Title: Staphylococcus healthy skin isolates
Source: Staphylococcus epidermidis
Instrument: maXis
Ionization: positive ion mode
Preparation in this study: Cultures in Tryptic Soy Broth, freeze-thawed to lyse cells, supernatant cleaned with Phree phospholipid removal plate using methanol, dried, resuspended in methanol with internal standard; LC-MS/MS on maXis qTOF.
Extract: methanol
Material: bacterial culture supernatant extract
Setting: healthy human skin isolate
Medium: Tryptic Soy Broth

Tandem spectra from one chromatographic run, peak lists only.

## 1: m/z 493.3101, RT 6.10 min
493.310 999
230.114 104
233.196 92
290.962 79
296.034 70
259.102 68
437.252 68
147.050 65
380.081 57
290.834 50
381.187 50
170.041 48
218.117 48
453.020 48
395.247 47
428.069 41
299.174 30
229.172 26

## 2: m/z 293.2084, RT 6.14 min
293.205 999
291.185 165
291.204 160
277.177 135
222.109 130
288.360 120
249.181 93

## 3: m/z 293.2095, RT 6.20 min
293.208 999
291.233 195
109.098 164
291.170 100
277.205 88
274.145 73
249.191 56
207.099 27

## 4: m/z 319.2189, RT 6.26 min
319.223 999
164.928 52

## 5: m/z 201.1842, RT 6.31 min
117.091 999
182.143 682
123.002 649

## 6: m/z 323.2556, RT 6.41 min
323.253 999
283.267 139
321.099 128
200.180 119
261.186 98
317.109 98
111.119 87
321.210 80
265.252 75
245.194 73
257.929 68
305.260 64
149.128 43
293.730 39

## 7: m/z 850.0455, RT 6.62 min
807.996 999
850.055 696
809.008 474
675.973 259
581.662 226
807.842 222
676.978 215
549.081 211
360.136 207
368.892 200
518.275 181
239.157 178
795.523 174
254.953 170
311.078 159
543.956 159
635.310 159
217.113 155

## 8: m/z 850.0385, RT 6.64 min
807.995 999
850.049 784
809.024 453
807.929 334
654.427 215
541.930 197
563.953 186
514.101 177
227.932 154
247.901 154
169.089 142
808.979 142
471.940 139
807.879 139
316.133 136
479.996 136
675.961 136
359.957 134

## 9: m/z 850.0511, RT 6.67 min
807.988 999
809.015 377
277.973 349
675.991 238
692.143 217
675.961 213
340.934 199
391.929 189
337.942 185
637.171 182
237.112 178
577.102 178
583.997 178
655.948 171
551.017 168
271.956 161
198.096 154
319.925 154

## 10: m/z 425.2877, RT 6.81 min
425.293 999
263.240 251
141.134 187
241.101 175
166.992 147
384.961 107

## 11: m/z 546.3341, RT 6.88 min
487.295 999
375.170 944
263.045 859
431.233 510
488.296 448
376.175 323
319.110 237
431.199 117
215.064 98
320.096 94
142.950 90
432.241 89
417.216 86
142.920 81
264.050 81
247.132 69
487.118 62
319.058 58

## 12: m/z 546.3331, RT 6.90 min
487.297 999
375.173 831
487.264 512
431.227 373
488.309 351
319.101 265
263.040 258
376.146 158
142.945 125
488.228 120
432.247 117
489.295 113
165.007 112
320.115 100
488.194 95
210.011 93
251.133 93
162.964 86

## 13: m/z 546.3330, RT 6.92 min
375.169 999
487.297 855
431.226 515
319.104 441
376.172 179
488.305 179
297.225 167
118.083 155
309.972 140
263.043 132
261.217 124
525.200 122
375.132 119
432.245 115
251.077 113
377.174 109
487.208 109
80.949 103

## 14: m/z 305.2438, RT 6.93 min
305.241 999
171.011 157

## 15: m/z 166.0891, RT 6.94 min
166.087 999
120.146 53

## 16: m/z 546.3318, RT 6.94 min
487.300 999
375.173 506
263.047 377
431.234 375
319.108 303
376.170 160
264.028 153
245.109 148
488.303 143
296.956 132
336.223 130
287.165 123
489.301 120
118.079 113
433.237 113
526.977 111
344.081 99
486.211 99

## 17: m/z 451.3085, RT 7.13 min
285.264 999
417.360 804
184.102 782
395.173 760
449.189 674
333.205 630
242.878 478

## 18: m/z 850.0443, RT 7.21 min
808.005 999
675.971 185
850.040 183
521.229 159
169.070 150
317.926 144
255.922 141
807.855 141
753.450 135
809.003 135
564.971 131
229.921 126
847.488 120
451.946 115
520.242 115
176.000 111
353.252 107
409.139 102

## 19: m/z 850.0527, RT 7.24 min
808.005 999
808.989 265
850.050 180
350.257 164
387.243 153
295.193 151
675.967 151
369.188 145
523.974 138
563.970 134
574.007 129
635.992 129
258.967 127
543.980 127
677.002 116
384.212 114
353.262 112
250.910 110

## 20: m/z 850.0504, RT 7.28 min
807.999 999
850.042 573
307.078 153
675.968 134
339.945 132
523.950 127
431.927 123
461.978 121
457.173 116
807.919 114
255.979 111
328.955 104
320.891 97
680.314 95
551.494 90
655.950 88
583.952 81
693.954 81

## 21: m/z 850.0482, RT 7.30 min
808.002 999
850.050 226
101.068 148
788.390 148
563.938 146
563.957 134
808.984 128
810.011 128
635.975 125
714.667 123
245.930 121
400.107 116
419.719 110
808.167 110
217.981 107
202.087 103
675.994 96
244.871 94

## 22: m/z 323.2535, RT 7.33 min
323.255 999
262.054 154
243.085 102
264.130 47

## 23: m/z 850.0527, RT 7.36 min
808.013 999
808.950 335
248.916 288
675.960 262
396.228 251
563.979 243
475.887 236
272.187 229
808.993 229
268.001 199
234.121 195
451.963 195
236.104 192
340.923 192
429.965 177
486.778 177
227.909 173
808.884 173

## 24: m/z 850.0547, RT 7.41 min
808.000 999
850.050 465
675.990 271
173.993 193
807.924 185
809.004 179
248.914 160
370.990 157
746.236 143
489.307 134
675.768 118
319.909 115
675.922 115
507.303 109
512.264 106
465.129 104
808.968 104
317.942 101

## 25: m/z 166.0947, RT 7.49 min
109.108 999
80.949 862
120.078 842
136.050 823
124.089 706

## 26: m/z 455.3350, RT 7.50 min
453.321 999
403.349 420
181.067 394
85.102 375
374.038 356
313.268 331
331.990 305
229.113 299
258.996 255
172.010 229
289.012 223
439.381 223
339.247 185
162.809 178
277.783 159
450.410 127
450.943 89

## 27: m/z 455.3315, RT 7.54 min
455.325 999
302.796 103
453.309 100
91.057 98
184.886 98
420.990 95
126.139 87
391.356 85
350.887 81
210.053 71
354.979 44
351.817 40
269.053 38
351.264 38
376.669 37
201.946 31
312.261 26
453.206 19

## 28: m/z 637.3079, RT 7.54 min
637.299 999
337.019 477
581.243 281
525.188 128
525.173 119
393.026 112
393.085 106
635.334 87
260.986 82
581.205 80
582.229 80
470.119 72
583.245 72
526.196 71
189.162 70
280.159 64
519.279 64
296.083 60

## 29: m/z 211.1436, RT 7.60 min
211.141 999
183.141 273
155.152 216
112.082 50

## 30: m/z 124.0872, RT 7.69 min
124.088 999
123.098 187

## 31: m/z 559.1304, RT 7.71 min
559.128 999
373.098 134
372.096 87
287.003 82
374.108 69
198.975 47
225.065 47
223.068 45
224.069 43
332.115 40
355.066 40
261.122 40
356.060 40
361.008 38
362.027 38
299.076 34
539.464 34
292.257 33

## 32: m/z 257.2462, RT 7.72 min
89.063 999
98.096 773
197.124 754
103.072 321

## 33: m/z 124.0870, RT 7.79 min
124.086 999
123.078 137
123.098 130
124.013 130

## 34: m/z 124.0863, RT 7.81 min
124.089 999
124.037 174
123.088 133
124.055 111

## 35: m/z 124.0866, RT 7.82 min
124.087 999
124.035 134
123.116 97
123.966 42

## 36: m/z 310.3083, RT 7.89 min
271.270 999
293.289 965
167.142 629
135.120 603
226.216 508
292.265 439
142.112 422
270.273 413
276.276 413
293.257 405
233.210 388
140.142 362
205.184 345
270.228 327

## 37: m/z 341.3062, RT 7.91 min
341.310 999
325.290 995
185.159 344
231.217 210
249.238 125
303.296 117

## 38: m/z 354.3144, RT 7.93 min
331.303 999
332.301 391
139.083 356
247.218 296
313.296 276
257.188 266
314.299 266
269.129 256
137.133 246
231.084 241
162.926 221
209.993 221
335.329 221
226.096 211
350.325 211
147.082 141
352.334 115
230.139 85

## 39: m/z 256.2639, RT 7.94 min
173.151 999
187.108 808
144.108 777
237.115 586

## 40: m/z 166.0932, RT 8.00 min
82.935 999

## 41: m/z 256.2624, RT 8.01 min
117.076 999
198.857 886
182.191 725
197.129 580
237.837 258

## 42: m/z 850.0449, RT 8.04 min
807.987 999
850.056 392
809.010 228
675.965 206
776.961 188
676.984 170
338.209 161
128.064 158
807.861 158
306.000 155
381.310 146
368.007 143
426.754 134
449.929 134
379.275 128
586.999 125
379.147 115
228.882 109

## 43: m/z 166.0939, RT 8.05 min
166.096 999
124.084 174
125.070 49

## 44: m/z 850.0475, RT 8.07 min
808.008 999
850.058 717
809.000 410
551.510 406
236.956 357
807.672 328
359.954 286
205.041 265
391.929 232
564.971 228
759.525 228
360.937 224
602.564 211
675.971 207
807.913 203
258.961 199
452.906 191
663.113 191

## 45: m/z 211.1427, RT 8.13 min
211.141 999
183.141 150
166.115 111

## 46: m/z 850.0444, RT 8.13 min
807.991 999
359.929 254
675.964 241
186.899 209
161.008 178
248.921 162
492.003 154
299.925 146
475.387 146
237.138 138
563.976 119
258.817 117
328.973 117
697.953 117
809.011 117
399.959 109
286.826 106
696.541 106

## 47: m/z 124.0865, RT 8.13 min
124.088 999
124.033 142
123.089 117
123.949 45

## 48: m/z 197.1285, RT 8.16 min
197.125 999
155.060 149
169.123 109
82.950 92
156.175 79

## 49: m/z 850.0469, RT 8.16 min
808.010 999
850.057 346
248.933 300
583.984 260
243.931 237
563.965 234
809.028 228
750.502 224
306.023 204
543.943 204
679.126 178
807.855 178
829.576 178
220.216 165
457.843 165
162.908 162
439.984 158
487.947 158

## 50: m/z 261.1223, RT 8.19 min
177.011 999

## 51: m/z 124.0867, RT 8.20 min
124.086 999
123.988 50
124.054 41
124.523 16

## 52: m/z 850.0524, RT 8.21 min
807.987 999
340.921 306
850.053 290
808.996 287
298.915 239
236.928 231
319.924 178
236.953 167
284.828 162
297.932 154
329.241 146
785.305 146
676.004 133
275.195 130
846.165 130
442.072 128
265.112 120
491.202 120

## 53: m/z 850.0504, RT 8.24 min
807.989 999
808.960 205
359.953 178
675.930 168
809.963 154
249.898 140
240.166 121
175.994 111
271.905 109
446.721 105
675.989 105
404.803 100
527.213 100
451.949 96
425.195 94
258.966 92
551.305 90
845.511 86

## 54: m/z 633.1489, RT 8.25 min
633.148 999
373.098 157
371.104 96
447.114 87
372.109 81
357.076 79
355.072 77
224.059 64
299.056 59
223.061 56
357.044 45
302.049 44
374.092 42
448.118 38
356.070 38
375.118 34
432.044 33
507.261 32

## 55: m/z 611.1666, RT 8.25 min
355.067 999
372.104 466
371.093 454
266.988 270
359.027 208
609.431 208
357.067 201
223.058 196
356.068 196
342.119 181
373.075 179
167.045 171
341.017 171
429.102 171
173.152 166
237.113 156
609.374 154
329.203 151

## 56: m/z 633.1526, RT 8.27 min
285.005 999
373.087 889
357.073 877
358.072 877
317.089 694
87.047 646
269.863 633
305.925 621
326.115 621
224.071 597
286.005 597
363.027 585
247.051 536
448.140 524
299.193 512
373.448 512
465.003 512
631.277 500

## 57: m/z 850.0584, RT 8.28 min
808.009 999
807.952 338
845.330 308
563.952 293
246.921 283
675.929 278
320.010 253
671.463 253
129.051 244
847.081 244
368.066 234
552.014 229
576.149 229
657.979 229
451.953 219
252.975 209
347.983 209
528.949 209

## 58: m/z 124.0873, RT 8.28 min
124.085 999
124.045 53
123.094 50
123.966 48
124.124 18

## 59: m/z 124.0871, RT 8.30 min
124.087 999
83.060 39

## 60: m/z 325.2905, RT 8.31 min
325.293 999
285.282 144
267.272 105
115.060 88
237.104 66
303.288 59
175.140 47
103.067 43
285.228 34
286.821 29
265.009 28
267.202 28
271.137 28
297.100 22

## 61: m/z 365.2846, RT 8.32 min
365.286 999
149.129 214
117.078 146
363.325 112
305.327 58

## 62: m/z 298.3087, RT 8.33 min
262.002 999
83.024 986
255.215 542
186.144 506
184.976 481
253.181 173

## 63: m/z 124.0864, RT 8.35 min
124.086 999
83.063 58

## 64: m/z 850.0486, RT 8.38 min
808.006 999
850.060 336
809.013 198
182.968 186
359.854 140
790.362 138
243.932 136
675.970 128
494.000 118
320.906 111
339.938 109
411.952 103
451.928 103
727.452 101
583.983 99
374.718 87
610.002 87
807.864 87

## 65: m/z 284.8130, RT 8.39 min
283.153 999
131.107 594
103.067 491
244.948 465
245.864 413
219.193 405
153.122 370
283.102 344
284.811 344
283.240 233
269.254 207

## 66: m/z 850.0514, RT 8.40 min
807.999 999
809.015 211
451.949 156
307.154 142
175.958 131
336.981 120
655.977 116
232.916 108
361.010 108
432.943 104
310.182 99
675.988 97
234.951 93
319.957 93
459.016 93
238.968 91
731.424 87
557.158 85

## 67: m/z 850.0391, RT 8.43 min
807.996 999
340.935 177
809.014 164
655.974 135
675.974 121
807.882 113
268.000 110
563.896 110
561.967 106
349.987 100
229.138 99
583.966 99
383.939 97
408.314 97
543.964 91
694.988 91
555.362 90
239.932 86

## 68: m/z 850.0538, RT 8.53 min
807.988 999
223.166 214
227.911 214
471.977 177
808.943 168
362.983 166
257.952 151
299.936 140
409.217 134
319.943 131
345.048 126
449.954 126
786.530 123
328.956 117
546.650 114
563.929 114
614.967 114
752.367 114

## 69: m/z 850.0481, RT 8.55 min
808.010 999
850.046 449
319.938 315
356.277 299
348.982 271
809.028 271
173.118 239
808.970 235
211.119 230
350.151 230
220.962 226
185.908 210
159.129 202
227.963 198
330.995 194
564.963 194
284.812 186
675.988 186

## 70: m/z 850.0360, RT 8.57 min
807.999 999
850.047 386
319.915 314
807.895 210
285.020 179
563.958 170
320.928 152
678.456 146
411.958 133
565.966 125
253.103 123
299.913 123
603.774 123
190.090 120
230.049 120
404.245 120
685.693 120
160.122 117

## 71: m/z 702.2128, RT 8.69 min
371.100 999
355.069 604
445.120 560
223.065 505
299.065 394
373.099 303
429.086 284
356.064 272
281.050 253
359.028 249
225.043 242
372.098 240
360.023 195
297.068 181
285.005 172
300.055 161
446.117 151
357.069 130

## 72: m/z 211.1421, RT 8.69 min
211.141 999
137.134 131
183.145 102

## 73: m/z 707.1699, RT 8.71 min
707.171 999
372.098 146
371.096 128
373.102 107
357.070 90
447.124 89
446.113 80
300.053 74
299.076 68
225.062 60
297.086 55
226.021 48
355.072 47
299.033 47
431.082 47
360.034 45
704.222 42
371.131 42

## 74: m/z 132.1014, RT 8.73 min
132.104 999
86.099 227
121.966 119
